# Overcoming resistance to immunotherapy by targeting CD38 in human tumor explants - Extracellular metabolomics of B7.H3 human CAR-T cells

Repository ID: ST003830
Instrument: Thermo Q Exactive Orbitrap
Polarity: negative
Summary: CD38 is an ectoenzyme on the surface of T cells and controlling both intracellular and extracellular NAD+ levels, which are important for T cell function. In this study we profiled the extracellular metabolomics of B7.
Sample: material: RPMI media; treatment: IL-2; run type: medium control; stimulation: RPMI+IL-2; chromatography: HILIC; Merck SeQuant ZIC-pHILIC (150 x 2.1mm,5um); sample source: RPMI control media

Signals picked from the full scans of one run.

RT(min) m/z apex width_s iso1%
8.40 280.977 2.8e5 6 -
8.40 380.100 2.7e5 10 -
8.40 370.014 2.5e5 10 -
8.40 389.019 2.3e5 9 -
8.40 496.118 2.2e5 13 -
8.40 475.109 2.2e5 8 -
8.40 288.992 2.0e5 8 -
8.40 180.842 1.9e5 5 -
8.40 139.975 1.9e5 72 -
8.41 212.056 1.6e6 10 -
8.41 331.053 9.5e5 7 -
8.41 284.048 7.3e5 14 -
8.41 260.943 5.0e5 16 -
8.41 224.940 4.9e5 12 -
8.41 226.938 4.7e5 12 -
8.41 122.072 4.0e5 8 -
8.41 239.030 3.8e5 8 -
8.41 366.969 2.4e5 5 -
8.41 304.680 2.3e5 7 -
8.41 383.100 2.0e5 7 -
8.41 364.971 1.9e5 5 -
8.43 354.108 1.7e6 7 -
8.43 178.815 6.3e5 8 -
8.43 176.817 3.4e5 9 -
8.43 109.040 3.3e5 12 -
8.43 457.063 2.8e5 10 -
8.43 176.056 2.2e5 5 -
8.45 140.919 5.2e5 13 -
8.45 163.015 3.4e5 6 -
8.45 172.072 3.1e5 9 -
8.45 127.076 2.9e5 6 -
8.45 306.678 2.6e5 6 -
8.47 199.804 1.5e6 10 -
8.47 268.017 5.2e5 10 -
8.47 246.964 4.2e5 7 -
8.47 157.011 4.2e5 7 -
8.47 163.112 4.0e5 76 -
8.47 180.812 3.1e5 7 -
8.49 341.018 2.2e6 9 -
8.49 162.839 1.4e6 14 -
8.49 343.033 5.9e5 7 -
8.49 135.020 4.8e5 9 -
8.49 334.991 4.7e5 9 -
8.49 105.008 4.4e5 15 -
8.49 222.998 4.3e5 10 -
8.49 316.980 4.2e5 6 -
8.49 244.966 3.5e5 8 -
8.49 224.762 3.2e5 12 -
8.49 135.894 2.9e5 11 -
8.49 201.802 2.8e5 7 -
8.51 321.043 1.5e6 8 17
8.51 351.054 1.4e6 8 -
8.51 214.956 1.2e6 8 -
8.51 192.988 1.0e6 11 -
8.51 264.932 4.1e5 13 -
8.51 91.040 3.6e5 10 -
8.51 194.985 3.6e5 9 -
8.51 162.968 2.9e5 11 -
8.51 101.004 2.4e5 8 -
8.53 271.066 1.6e6 7 -
8.53 216.953 1.1e6 9 -
8.53 242.950 8.4e5 8 -
8.53 222.980 8.0e5 13 -
8.53 238.007 8.0e5 10 -
8.53 189.021 7.8e5 13 -
8.53 136.891 7.6e5 12 -
8.53 371.028 5.3e5 10 -
8.53 301.077 3.5e5 6 -
8.53 403.035 3.1e5 8 -
8.53 220.048 2.6e5 8 -
8.55 269.013 2.2e6 13 -
8.55 160.842 1.5e6 15 -
8.55 305.032 9.4e5 10 -
8.55 132.868 7.5e5 37 -
8.55 383.026 5.1e5 7 -
8.57 220.983 1.8e6 10 -
8.57 293.068 1.7e6 7 -
8.57 203.036 1.4e6 7 -
8.57 369.013 1.3e6 10 -
8.57 277.037 1.2e6 11 -
8.57 161.026 1.0e6 9 -
8.57 247.026 9.5e5 7 -
8.57 386.089 9.3e5 5 -
8.57 313.022 8.9e5 9 -
8.57 325.058 7.8e5 7 -
8.57 266.001 7.7e5 13 -
8.57 233.047 6.8e5 9 -
8.57 134.865 6.1e5 7 -
8.57 317.031 5.3e5 10 -
8.57 231.031 5.3e5 8 -
8.57 292.072 5.1e5 9 -
8.57 76.763 4.7e5 7 -
8.57 362.041 4.3e5 11 -
8.57 164.836 3.9e5 14 -
8.59 71.014 2.0e6 8 -
8.59 266.998 1.9e6 17 -
8.59 290.056 1.1e6 6 -
8.59 449.074 1.1e6 7 -
8.59 185.009 9.9e5 9 -
8.59 477.068 9.2e5 7 -
